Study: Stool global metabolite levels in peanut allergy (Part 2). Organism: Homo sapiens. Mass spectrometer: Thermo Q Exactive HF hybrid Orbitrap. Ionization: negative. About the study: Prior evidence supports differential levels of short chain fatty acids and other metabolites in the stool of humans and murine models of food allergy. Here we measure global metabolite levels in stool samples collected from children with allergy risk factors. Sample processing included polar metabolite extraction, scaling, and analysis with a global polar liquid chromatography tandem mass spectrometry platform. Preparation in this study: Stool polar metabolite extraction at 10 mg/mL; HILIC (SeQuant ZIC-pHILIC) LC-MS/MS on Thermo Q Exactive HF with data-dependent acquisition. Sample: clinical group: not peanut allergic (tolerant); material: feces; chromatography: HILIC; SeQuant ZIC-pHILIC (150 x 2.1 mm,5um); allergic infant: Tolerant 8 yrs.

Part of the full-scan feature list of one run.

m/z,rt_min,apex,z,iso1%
188.0773,7.70,6.3e4,-,-
129.0317,7.70,5.9e4,-,-
273.0979,7.70,5.9e4,-,-
119.0338,7.73,2.7e5,-,-
125.0349,7.73,1.8e5,-,-
150.0415,7.73,1.8e5,-,-
156.0063,7.73,1.3e5,-,-
150.0167,7.73,1.2e5,-,-
244.0824,7.73,1.2e5,-,-
257.0777,7.73,1.2e5,-,-
133.0861,7.73,1.1e5,-,-
194.0745,7.73,1.1e5,-,-
163.0990,7.73,1.1e5,-,-
130.4392,7.73,1.0e5,-,-
212.0170,7.73,1.0e5,-,-
311.0267,7.73,9.9e4,-,-
333.1302,7.73,9.6e4,-,-
289.1405,7.73,9.0e4,-,-
467.1407,7.73,8.8e4,-,-
191.0303,7.73,7.3e4,-,-
242.1143,7.73,7.1e4,-,-
216.0875,7.73,6.7e4,-,-
366.1402,7.73,6.1e4,-,-
121.0573,7.73,5.6e4,-,-
89.0082,7.73,5.3e4,-,-
215.0924,7.73,5.0e4,-,-
119.0341,7.76,3.1e5,-,-
154.9740,7.76,3.1e5,-,-
197.0676,7.76,2.8e5,-,-
190.0505,7.76,2.6e5,-,-
191.0014,7.76,1.4e5,-,-
292.1400,7.76,1.3e5,-,-
217.0098,7.76,1.2e5,-,-
477.1725,7.76,1.2e5,-,-
258.0983,7.76,1.1e5,-,-
110.9979,7.76,1.0e5,-,-
103.0389,7.76,8.2e4,-,-
319.0782,7.76,7.9e4,-,-
271.0822,7.76,6.5e4,-,-
102.0551,7.76,5.4e4,-,-
131.0088,7.76,5.2e4,-,-
101.0598,7.79,2.9e5,-,-
335.0886,7.79,2.7e5,1,17
499.1572,7.79,2.3e5,1,26
143.1070,7.79,2.2e5,-,-
163.0229,7.79,1.5e5,-,-
163.0974,7.79,1.2e5,-,-
183.0293,7.79,9.9e4,-,-
131.0707,7.79,9.9e4,-,-
117.0548,7.79,7.3e4,-,-
283.0936,7.79,6.9e4,-,-
287.1036,7.79,6.7e4,-,-
327.1308,7.79,6.7e4,-,-
274.0932,7.79,6.6e4,-,-
96.9762,7.79,4.7e4,-,-
268.0938,7.79,4.7e4,-,-
162.0554,7.81,1.8e5,-,-
192.0423,7.81,1.6e5,-,-
270.0983,7.81,1.6e5,-,-
297.1092,7.81,1.5e5,-,-
162.0415,7.81,1.2e5,-,-
228.0277,7.81,1.1e5,-,-
224.0927,7.81,1.0e5,-,-
326.1243,7.81,8.1e4,-,-
369.1412,7.81,7.9e4,-,-
134.0482,7.81,7.0e4,-,-
323.1248,7.81,6.1e4,-,-
139.0392,7.81,6.0e4,-,-
201.0402,7.81,5.9e4,-,-
283.0685,7.81,5.4e4,-,-
315.1564,7.81,4.9e4,-,-
86.3640,7.81,4.8e4,-,-
137.0237,7.84,2.5e5,-,-
157.1228,7.84,2.0e5,-,-
230.0670,7.84,1.7e5,-,-
206.0979,7.84,1.3e5,-,-
306.1194,7.84,1.0e5,-,-
171.1385,7.84,9.5e4,-,-
218.0457,7.84,8.0e4,-,-
287.1500,7.84,7.1e4,-,-
199.0719,7.84,6.5e4,-,-
100.5536,7.84,5.4e4,-,-
307.1513,7.84,4.9e4,-,-
385.0931,7.86,1.2e5,-,-
129.0551,7.86,8.1e4,-,-
257.1617,7.86,8.0e4,-,-
150.0659,7.86,7.3e4,-,-
228.0625,7.86,6.9e4,-,-
115.0572,7.86,6.8e4,-,-
143.0455,7.86,4.9e4,-,-
152.0653,7.89,1.9e5,-,-
113.0236,7.89,1.8e5,-,-
162.0415,7.89,1.5e5,-,-
267.0733,7.89,1.3e5,-,-
206.1004,7.89,1.2e5,-,-
103.0391,7.89,8.0e4,-,-
301.1406,7.89,7.6e4,-,-
142.5419,7.89,6.6e4,-,-
598.1812,7.89,6.1e4,-,-
97.0285,7.89,6.0e4,-,-
186.0767,7.89,5.8e4,-,-
159.0292,7.89,4.7e4,-,-
101.0234,7.91,1.7e5,-,-
153.0327,7.91,1.7e5,-,-
354.0829,7.91,9.4e4,-,-
90.9701,7.91,8.6e4,-,-
204.0300,7.91,8.4e4,-,-
136.0394,7.91,8.4e4,-,-
171.1021,7.91,7.5e4,-,-
171.0768,7.91,7.1e4,-,-
129.0187,7.91,6.9e4,-,-
130.0698,7.91,6.3e4,-,-
175.0065,7.91,5.8e4,-,-
160.0397,7.91,5.2e4,-,-
122.0239,7.91,4.6e4,-,-
96.9579,7.91,4.6e4,-,-
128.0711,7.93,2.2e5,-,-
121.0287,7.93,1.7e5,-,-
285.1093,7.93,1.2e5,-,-
269.0666,7.93,9.9e4,-,-
149.0449,7.93,9.4e4,-,-
172.0611,7.93,8.5e4,-,-
114.0549,7.93,7.4e4,-,-
96.9583,7.93,6.5e4,-,-
126.0164,7.93,6.0e4,-,-
165.0299,7.93,6.0e4,-,-
166.9567,7.93,5.2e4,-,-
79.9555,7.93,4.6e4,-,-
242.1032,7.93,4.5e4,-,-
305.1651,7.96,2.5e5,-,-
127.0395,7.96,1.4e5,-,-
277.0930,7.96,1.2e5,-,-
351.0833,7.96,1.1e5,-,-
157.0613,7.96,1.0e5,-,-
98.0238,7.96,7.8e4,-,-
123.9012,7.96,7.1e4,-,-
233.1546,7.96,6.4e4,-,-
436.1831,7.96,5.7e4,-,-
266.0894,7.96,5.4e4,-,-
166.0537,7.98,2.6e5,-,-
101.0599,7.98,2.4e5,-,-
115.0756,7.98,1.8e5,-,-
255.0988,7.98,7.7e4,-,-
261.0880,7.98,7.6e4,-,-
235.1702,7.98,5.8e4,-,-
199.0972,8.01,3.2e5,-,-
278.1245,8.01,2.7e5,-,-
165.0411,8.01,2.1e5,-,-
229.1555,8.01,1.4e5,-,-
99.0440,8.01,1.1e5,-,-
132.0932,8.01,9.4e4,-,-
327.0517,8.01,8.9e4,-,-
321.1092,8.01,8.0e4,-,-
194.0579,8.01,7.9e4,-,-
165.0551,8.01,7.4e4,-,-
135.0444,8.01,6.9e4,-,-
234.0983,8.01,6.2e4,-,-
170.0792,8.01,5.3e4,-,-
107.8806,8.01,4.8e4,-,-
187.0719,8.03,2.5e5,-,-
621.2618,8.03,2.3e5,1,25
131.5393,8.03,1.7e5,-,-
85.0284,8.03,1.4e5,-,-
129.7349,8.03,1.1e5,-,-
136.0398,8.03,1.0e5,-,-
389.1242,8.03,9.4e4,-,-
257.1143,8.03,8.1e4,-,-
96.9687,8.03,8.0e4,-,-
182.0452,8.03,7.8e4,-,-
172.0247,8.03,7.4e4,-,-
133.0498,8.03,6.7e4,-,-
363.1412,8.03,6.1e4,-,-
114.0495,8.03,6.0e4,-,-
261.1819,8.03,5.2e4,-,-
138.0552,8.03,5.0e4,-,-
212.0561,8.03,4.8e4,-,-
147.0621,8.03,4.5e4,-,-
160.0501,8.03,4.4e4,-,-
131.0837,8.05,1.6e5,-,-
185.0562,8.05,1.3e5,-,-
173.0714,8.05,6.8e4,-,-
114.0553,8.05,6.1e4,-,-
217.5879,8.05,4.6e4,-,-
693.2824,8.05,4.5e4,-,-
305.1686,8.07,2.0e5,-,-
286.0933,8.07,1.3e5,-,-
133.0862,8.07,1.1e5,-,-
203.0557,8.07,9.9e4,-,-
185.0927,8.07,8.0e4,-,-
131.1165,8.07,7.8e4,-,-
151.0395,8.07,7.4e4,-,-
82.0288,8.07,7.1e4,-,-
159.0368,8.07,5.7e4,-,-
349.0708,8.07,5.2e4,-,-
144.0785,8.09,2.5e5,-,-
229.1079,8.09,2.2e5,-,-
176.0017,8.09,1.4e5,-,-
304.9762,8.09,1.4e5,-,-
193.0172,8.09,1.3e5,-,-
265.0926,8.09,1.3e5,-,-
